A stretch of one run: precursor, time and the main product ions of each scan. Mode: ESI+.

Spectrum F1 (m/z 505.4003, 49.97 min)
HIGH	487.5595,460.3301,445.3660,184.0734
MID	469.4482,283.0254,486.7917,489.0847,446.3160,403.6780,459.3268,488.2942,343.0358,461.5087,404.4452,417.1110,373.2088,387.2404

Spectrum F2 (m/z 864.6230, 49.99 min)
HIGH	806.7042,846.6995,679.5907
MID	847.6307,804.6882,805.5885,801.8469,723.6198,623.5450,184.0057,819.8878,783.8257,777.6881,829.6388,779.8296,801.2220,625.4900,818.8569

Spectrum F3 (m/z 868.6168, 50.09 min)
HIGH	683.5958,850.6112,611.6089,810.7114
MID	564.3507,258.1189,809.7671,767.7076,781.5984,584.1708,770.6548,808.7673,780.9098,497.2658,728.6929,361.2326,628.7369,836.6417

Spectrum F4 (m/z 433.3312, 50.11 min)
HIGH	98.9844,149.0235
MID	210.9503,208.9531
LOW	415.3372

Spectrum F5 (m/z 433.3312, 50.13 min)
HIGH	275.0612,289.0981,141.0318,320.8308,127.0432,322.8810,415.3825,293.0832,85.0829
MID	307.1990,99.0691,148.9568,416.2512,318.8728,397.3631,414.3506,210.8867,288.2768

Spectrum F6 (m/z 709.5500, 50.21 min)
HIGH	184.0736,185.0773
MID	186.0780
LOW	187.0814,125.0001

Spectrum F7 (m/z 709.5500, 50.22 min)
HIGH	183.9890,184.9933,185.9683
MID	186.9205

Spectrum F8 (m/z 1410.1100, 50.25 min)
HIGH	890.6770,889.6586,706.5602,707.6083,704.6493,703.6588
MID	720.6405,721.6177
LOW	718.7667,717.6410

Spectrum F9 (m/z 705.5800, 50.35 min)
HIGH	184.0127,184.9940
MID	185.9576,687.6641
LOW	688.7695

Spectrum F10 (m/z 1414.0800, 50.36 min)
HIGH	707.6095,708.5853,706.5970
MID	721.6096,722.6104,720.6188,890.6425,1355.1472,891.7217

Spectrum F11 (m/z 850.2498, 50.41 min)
HIGH	815.1027,355.0430
MID	832.6664,445.0796,512.3451,371.1306,503.1241,429.0972,665.4233,577.0635,831.7933,519.2219,281.0601,341.0461,184.0181,651.6038,790.7223
LOW	297.0020

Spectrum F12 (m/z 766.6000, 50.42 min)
HIGH	625.5813,707.5619,183.9898,708.5858
MID	583.5309,624.5912,721.6248,748.5980,496.3295,623.5535,184.7748
LOW	706.6390,749.6753,597.6614,480.4479,626.2013

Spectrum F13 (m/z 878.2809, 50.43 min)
HIGH	184.0735
MID	695.4993,153.0674
LOW	355.0681,146.9817,441.4351,597.5073,396.0770,240.7699,592.3240,468.4925,151.0859,339.3302,274.9513

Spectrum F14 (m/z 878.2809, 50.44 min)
HIGH	354.9842,623.5208,815.0997,371.1377,819.6104,503.1554
MID	445.1077,860.6217,281.0720,429.1585,519.0870,577.2524,341.0328,593.1116,184.0250,267.0340,818.6881,695.6029

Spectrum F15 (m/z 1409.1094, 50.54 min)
HIGH	889.6053,706.5527,703.5892
MID	720.5897
LOW	717.7393,704.3466

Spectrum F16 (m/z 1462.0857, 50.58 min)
HIGH	757.6067,756.6583,706.6113,707.5778
MID	770.6635,721.6508,771.6921,1404.1804,720.6996,939.7666
LOW	890.7109,889.7546,940.6420,792.6149

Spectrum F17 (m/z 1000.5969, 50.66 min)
HIGH	982.7635,941.6442,806.6821,969.0289,774.8802
MID	417.0762,394.2745,944.5227,896.8210,393.2716,937.9338,910.5051,956.5310,726.6284,824.6609,641.6320,744.5294,644.8063

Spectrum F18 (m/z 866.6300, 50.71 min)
HIGH	681.6843,807.6022,848.6783,808.6978,806.7274
MID	542.7406,184.0702,849.7466,821.6593,627.5771,683.6708,803.4174,478.4350,625.7239,580.3646,568.4637,809.5673,703.7758

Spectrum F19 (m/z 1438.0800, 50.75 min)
HIGH	732.5679,706.5806
MID	746.6348,720.6132,915.6643,1379.1407,889.6299
LOW	733.2979

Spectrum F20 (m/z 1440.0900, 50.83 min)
HIGH	733.5818,707.5967,734.5752,732.5778,706.5922,708.5770
MID	721.6060,747.6205,748.6040,1381.1244,746.6155,722.5924,720.6045,890.6398,916.6578,917.7040,891.5905

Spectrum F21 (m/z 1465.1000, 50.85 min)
HIGH	732.6489,733.6040
MID	747.6230,746.6274,916.6960,915.7179,1406.0416

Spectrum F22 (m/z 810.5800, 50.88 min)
HIGH	184.0735,185.0772,186.0779
MID	187.0812
LOW	125.0001

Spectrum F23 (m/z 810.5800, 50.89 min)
HIGH	184.0098,184.9821
MID	186.0146,728.5669,187.0107

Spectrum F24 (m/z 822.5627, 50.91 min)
HIGH	804.5831,184.0538
MID	762.5586,763.5706,478.4326,637.5681,805.7207
LOW	450.3262,496.3823,198.0080,638.5863,639.6666

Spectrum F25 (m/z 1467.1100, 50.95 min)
HIGH	734.6321,733.6478,735.6211,732.6117
MID	748.6678,747.6884,749.6168,917.6699,1408.2083,746.6809,916.6979
LOW	918.7621

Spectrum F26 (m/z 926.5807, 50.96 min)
HIGH	908.7241,866.6637,867.5217,551.4537,602.6268,610.3759,348.1727
MID	478.3387,304.0381,796.4476,506.5485,849.6206,655.5513,301.9971,666.6309,896.7892,673.4396,468.1775

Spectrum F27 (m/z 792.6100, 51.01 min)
HIGH	651.5881,607.6039,734.5922,183.9979,733.5547,774.6196,623.6193
MID	775.6150,605.6609,606.6743,624.5283,650.6493,754.6798,609.4302,649.5784,536.2527,756.6562,522.4326

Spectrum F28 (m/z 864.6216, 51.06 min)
HIGH	806.6506,846.6598,679.6680
MID	651.6772,805.6338,804.7059,847.7253,609.7877,580.4458,608.4711,540.6448,801.4432
LOW	835.5917,681.2855,487.4987,736.5763,582.3242,579.0795

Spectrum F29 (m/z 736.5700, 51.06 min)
HIGH	184.0733,186.0777,185.0769
MID	187.0813

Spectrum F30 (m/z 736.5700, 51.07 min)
HIGH	183.9769,186.0038,184.9825
MID	186.9587
LOW	718.5844,677.4980

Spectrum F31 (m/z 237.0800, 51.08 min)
HIGH	195.0362,116.9683
MID	237.0833,134.9788

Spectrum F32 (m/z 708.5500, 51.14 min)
HIGH	184.0733
MID	185.0770,186.0777

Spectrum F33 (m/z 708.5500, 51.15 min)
HIGH	184.0129,185.0116
MID	186.0152

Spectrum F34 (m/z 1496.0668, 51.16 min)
HIGH	1130.7571,748.7015,765.6690,1131.5582,732.6481,764.7042,749.7166,733.7161
MID	1438.2435,746.6858,747.7569,1479.1132,763.6912,947.7926,778.7141,1003.4578,762.5890,1222.6615

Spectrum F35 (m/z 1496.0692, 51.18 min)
HIGH	748.6230,764.5939,732.5996,1130.4036,1129.6836,1437.1005
MID	762.5540,763.6110,746.6399,778.7019,1002.1458,790.6550,733.6265,749.8267,747.6709,730.6007,1222.2020
LOW	706.6505

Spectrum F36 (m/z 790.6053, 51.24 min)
HIGH	732.5742,605.5874
MID	649.5632,183.9844

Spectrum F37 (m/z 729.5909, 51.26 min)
HIGH	184.0107,670.5222
MID	669.5555,711.6348,546.5043

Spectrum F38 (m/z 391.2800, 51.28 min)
HIGH	279.1326,148.9895,113.0922
MID	261.0222,167.0056,71.0900,373.3146

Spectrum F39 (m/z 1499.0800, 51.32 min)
HIGH	766.6955,767.6034,750.6053,749.5781,748.6366,1440.2738,733.6676,732.6595,751.6284,765.8066
MID	1132.1241,734.6678,1132.9081,1481.2480,735.6183,915.8173,747.7114,746.6425

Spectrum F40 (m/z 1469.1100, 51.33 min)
HIGH	184.0735
MID	185.0772,186.0779
LOW	125.0000

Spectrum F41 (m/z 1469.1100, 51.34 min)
HIGH	734.6075,735.6029,733.5977,736.5948
MID	737.6113,732.6094,749.6119,748.6299,747.6163,750.7111,1410.2072,918.7634,917.6602
LOW	919.8813,746.6261,751.7222

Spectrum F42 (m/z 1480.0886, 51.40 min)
HIGH	748.6272,732.5969
MID	1421.1764,762.5762,746.6326
LOW	931.7203,747.6890

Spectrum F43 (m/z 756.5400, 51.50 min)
HIGH	697.5254,696.6271
MID	573.5681,184.0449,572.5631,695.6476
LOW	698.2000

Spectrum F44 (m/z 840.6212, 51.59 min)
HIGH	655.6512,782.6320
MID	699.5812
LOW	822.4105,654.6240

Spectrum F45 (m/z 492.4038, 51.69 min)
HIGH	184.0733
MID	149.0234
LOW	96.9226,231.7880,380.3335,288.7997,398.3531,295.8548,274.8224,454.9941,289.2079,135.9440,301.8369,255.0942,455.1136

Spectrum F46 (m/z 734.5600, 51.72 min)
HIGH	184.0312
MID	185.0220,186.0629

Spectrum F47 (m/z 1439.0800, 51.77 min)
HIGH	733.6230,732.6046,706.6188,707.5999
MID	916.6814,747.6512,720.5725,721.6589,1380.0784,746.6265,915.6719,734.5845,890.7317,917.6948,889.7032,705.6670

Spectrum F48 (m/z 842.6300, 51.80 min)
HIGH	657.6094,784.6165
MID	656.6452,783.6005,824.6532,655.6818,183.9903,782.5988
LOW	701.5969,658.2574

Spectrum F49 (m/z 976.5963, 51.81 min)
HIGH	958.7866,348.2897,917.7053,610.9459,876.0642,959.6617,730.6470,918.8599,640.3299,547.5382,782.7123,781.7365,832.6520,365.2817,655.5370,720.4292,478.3579,846.4619

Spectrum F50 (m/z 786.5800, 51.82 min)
HIGH	184.0735,186.0779,185.0772
MID	645.4855,187.0813,164.0085
LOW	125.0000,623.5042,120.9664

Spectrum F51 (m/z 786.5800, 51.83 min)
HIGH	743.5107,183.9806,645.5415,184.9800,185.9952
MID	727.5098,187.0550,663.5778

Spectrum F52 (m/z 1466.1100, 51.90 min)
HIGH	733.5903,732.5695,734.5847
MID	747.6292,748.6769,746.5800,916.6591
LOW	1407.1965,917.7339,915.7029

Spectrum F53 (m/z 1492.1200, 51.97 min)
HIGH	759.6373,733.6049,760.5883,732.6166,758.6254,734.6295
MID	773.7000,747.7112,774.7183,1433.2041,772.6499,746.6182,748.6172,942.8083
LOW	916.8027,917.7919,943.6746

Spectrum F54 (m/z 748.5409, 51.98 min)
HIGH	388.2435,184.0261
MID	730.5828,361.2787,689.5380,688.5482
LOW	607.5746

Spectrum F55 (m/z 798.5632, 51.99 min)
HIGH	780.6086,184.0503
MID	739.5140,414.2800,738.5874,478.4312,613.6324,385.2810
LOW	615.6211,781.6587,496.4944,657.7411,740.6084,614.7069

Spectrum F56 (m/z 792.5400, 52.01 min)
HIGH	651.5788
MID	650.6414,184.0228,649.6500
LOW	652.3843

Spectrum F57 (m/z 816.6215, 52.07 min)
HIGH	758.6254,675.5746
MID	631.6127,184.0273,798.6329
LOW	757.7529,630.6007,756.7413

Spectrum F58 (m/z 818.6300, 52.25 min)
HIGH	677.6276,633.6901,760.6763,649.6006,183.9999
MID	503.1792,759.5751,800.6067,741.1986,429.2169,676.6772,445.2054,281.1094,780.5476,675.6531,371.1035,758.6022,355.1018

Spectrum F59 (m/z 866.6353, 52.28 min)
HIGH	681.6855,725.7168,848.6790,808.7324
MID	807.6816,653.6348,830.7344,683.6390,781.7560,627.6929,682.9894,184.0914,610.3828,849.8025,768.6744,801.4249,680.6484,792.8285

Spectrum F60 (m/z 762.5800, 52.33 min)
HIGH	184.0734,186.0778,185.0771,621.4857
MID	164.0084,120.9663,599.5030,187.0812,313.2742
LOW	125.0000

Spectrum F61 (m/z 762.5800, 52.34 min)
HIGH	621.5356,719.5056,184.0160
MID	184.9956,186.0118,639.5587,622.1920
LOW	720.2418,186.9919

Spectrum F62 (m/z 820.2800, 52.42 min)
HIGH	505.1183,743.1776,761.5087,184.0152,504.1173,431.1499,757.1990
MID	503.1178,802.6810,760.5848,281.0470,429.1349,447.1500,282.0463,430.1324,446.2101,373.1380,801.6683

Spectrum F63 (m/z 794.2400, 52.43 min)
HIGH	745.1781,759.3190,507.1576
MID	653.6380,184.0261,506.2633,505.2243,431.1359,652.6003,283.1311,373.1141,504.2853,776.6316,356.1766,432.2111,433.1816,357.0895,375.2487

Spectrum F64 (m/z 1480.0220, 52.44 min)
HIGH	759.6403,721.6089,760.6986,722.6573,761.6669,720.5585,758.6348
MID	723.6384,774.8125,749.6385,773.7291,775.7623,1422.2621,748.6084,942.8131,906.7646,882.6808,733.7439

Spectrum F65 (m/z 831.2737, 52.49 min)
HIGH	647.5010,146.9820,648.5057,184.0735
MID	625.5189,771.4951,339.2895,626.5226
LOW	489.2393,772.4980

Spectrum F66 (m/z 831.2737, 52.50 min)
HIGH	771.5811,772.5381
MID	647.5596,648.5736

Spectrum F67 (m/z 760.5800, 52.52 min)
HIGH	184.0307
MID	185.0247,186.0372

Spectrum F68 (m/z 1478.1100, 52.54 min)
HIGH	758.5627,720.6062
MID	772.6127,734.6106,1419.1177,941.6515
LOW	903.6978,759.3750

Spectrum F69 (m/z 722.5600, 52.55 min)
HIGH	184.0734
MID	185.0771,598.4892,186.0779,146.9819
LOW	576.5059

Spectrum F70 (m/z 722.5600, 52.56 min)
HIGH	184.0013,598.5077
MID	185.0019,186.0174,362.2140,364.2490
LOW	597.5601,704.6680

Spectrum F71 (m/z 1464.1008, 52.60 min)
HIGH	732.6105,758.6096,706.6044
MID	746.6884,915.7263,772.6261,720.5544,1405.1050,941.7065
LOW	759.5963

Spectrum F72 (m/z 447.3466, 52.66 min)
HIGH	289.0375,141.0626,307.1679
MID	99.0959,149.0298
LOW	431.1265

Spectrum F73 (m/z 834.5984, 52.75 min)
HIGH	184.0063
MID	649.5396,774.5010,816.5654
LOW	627.5916,184.9633,775.5304,206.9974,747.5154

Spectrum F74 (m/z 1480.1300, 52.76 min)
HIGH	759.6829,721.6631,760.6622,758.6495,720.6412,722.6331
MID	773.7607,735.6470,1421.1981,734.7495,774.6442,772.6631,736.7380,943.8002,942.7195
LOW	905.6573,904.7548,941.9148

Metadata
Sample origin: Mus musculus
MS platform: LTQ Orbitrap Velos
Preparation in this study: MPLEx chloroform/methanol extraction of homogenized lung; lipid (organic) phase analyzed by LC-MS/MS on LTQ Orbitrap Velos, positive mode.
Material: lung
Method: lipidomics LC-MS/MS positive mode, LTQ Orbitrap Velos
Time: 4 days
Study: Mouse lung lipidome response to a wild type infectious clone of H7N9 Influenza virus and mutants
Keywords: omics, lipidomics, H7N9
Repository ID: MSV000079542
